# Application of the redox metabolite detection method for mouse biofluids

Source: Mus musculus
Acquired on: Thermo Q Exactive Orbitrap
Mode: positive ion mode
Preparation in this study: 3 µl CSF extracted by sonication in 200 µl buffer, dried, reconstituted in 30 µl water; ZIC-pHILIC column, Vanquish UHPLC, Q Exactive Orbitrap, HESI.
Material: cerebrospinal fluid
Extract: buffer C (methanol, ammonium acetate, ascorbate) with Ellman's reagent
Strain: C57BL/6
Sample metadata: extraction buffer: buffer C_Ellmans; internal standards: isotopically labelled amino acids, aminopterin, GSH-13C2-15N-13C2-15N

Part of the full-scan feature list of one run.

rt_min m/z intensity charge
16.76 137.071 2.3e4 -
16.76 141.102 1.7e4 -
16.76 493.963 1.7e4 -
16.76 344.227 1.7e4 -
16.76 203.993 1.7e4 -
16.79 139.018 8.8e4 -
16.79 98.984 4.2e4 -
16.79 180.102 2.8e4 -
16.79 418.961 2.6e4 -
16.79 247.226 2.4e4 -
16.79 129.091 2.3e4 -
16.79 191.128 2.0e4 -
16.79 278.268 1.9e4 -
16.79 456.917 1.9e4 -
16.81 481.957 4.9e4 -
16.81 193.134 2.5e4 -
16.81 293.174 1.8e4 -
16.84 497.934 4.5e4 -
16.84 415.009 3.3e4 -
16.84 364.136 2.0e4 -
16.84 244.933 1.7e4 -
16.86 109.076 1.9e4 -
16.86 405.299 1.7e4 -
16.89 166.064 2.2e4 -
16.89 159.065 2.1e4 -
16.89 435.300 2.0e4 -
16.89 409.183 2.0e4 -
16.89 187.096 1.9e4 -
16.89 273.253 1.9e4 -
16.91 462.925 6.9e4 -
16.91 496.900 2.7e4 -
16.91 79.021 2.4e4 -
16.91 182.024 2.3e4 -
16.91 114.055 2.2e4 -
16.91 157.097 2.0e4 -
16.91 133.101 1.9e4 -
16.91 136.112 1.8e4 -
16.94 169.086 2.7e4 -
16.96 416.001 1.9e4 -
16.99 262.143 2.2e4 -
16.99 116.071 2.2e4 -
16.99 472.339 2.1e4 -
16.99 87.044 2.1e4 -
16.99 489.397 1.8e4 -
17.01 183.138 2.5e4 -
17.01 759.220 2.4e4 -
17.01 99.055 2.1e4 -
17.01 113.071 2.0e4 -
17.01 539.163 1.9e4 -
17.01 552.291 1.7e4 -
17.04 143.081 2.2e4 -
17.04 476.198 1.7e4 -
17.06 242.914 1.9e4 -
17.09 424.363 2.2e4 -
17.09 88.112 2.0e4 -
17.09 308.279 2.0e4 -
17.09 499.204 2.0e4 -
17.09 256.175 1.8e4 -
17.09 96.044 1.7e4 -
17.11 317.149 3.6e4 -
17.11 230.175 2.7e4 -
17.11 125.038 2.6e4 -
17.11 112.076 1.8e4 -
17.11 213.185 1.8e4 -
17.14 139.018 8.5e4 -
17.14 150.091 1.9e4 -
17.16 74.099 5.1e4 -
17.16 100.039 3.3e4 -
17.16 173.117 2.9e4 -
17.16 327.077 2.5e4 -
17.16 314.147 2.1e4 -
17.19 274.910 2.8e4 -
17.19 244.933 2.1e4 -
17.19 129.091 2.1e4 -
17.21 229.235 3.4e4 -
17.21 129.139 2.2e4 -
17.21 126.091 2.1e4 -
17.21 154.050 1.9e4 -
17.24 125.038 3.6e4 -
17.24 179.990 2.4e4 -
17.24 499.204 2.3e4 -
17.24 217.107 2.2e4 -
17.26 240.096 2.2e4 -
17.26 280.162 2.1e4 -
17.29 74.098 6.4e4 -
17.29 352.921 3.6e4 -
17.29 123.080 3.0e4 -
17.29 131.085 2.8e4 -
17.29 413.884 2.4e4 -
17.29 127.050 2.0e4 -
17.29 151.075 1.9e4 -
17.31 257.967 5.6e4 -
17.31 359.922 2.7e4 -
17.31 201.160 2.3e4 -
17.31 138.103 2.1e4 -
17.31 127.123 2.1e4 -
17.31 136.076 1.9e4 -
17.31 191.128 1.8e4 -
17.34 234.148 2.5e4 -
17.34 103.956 1.8e4 -
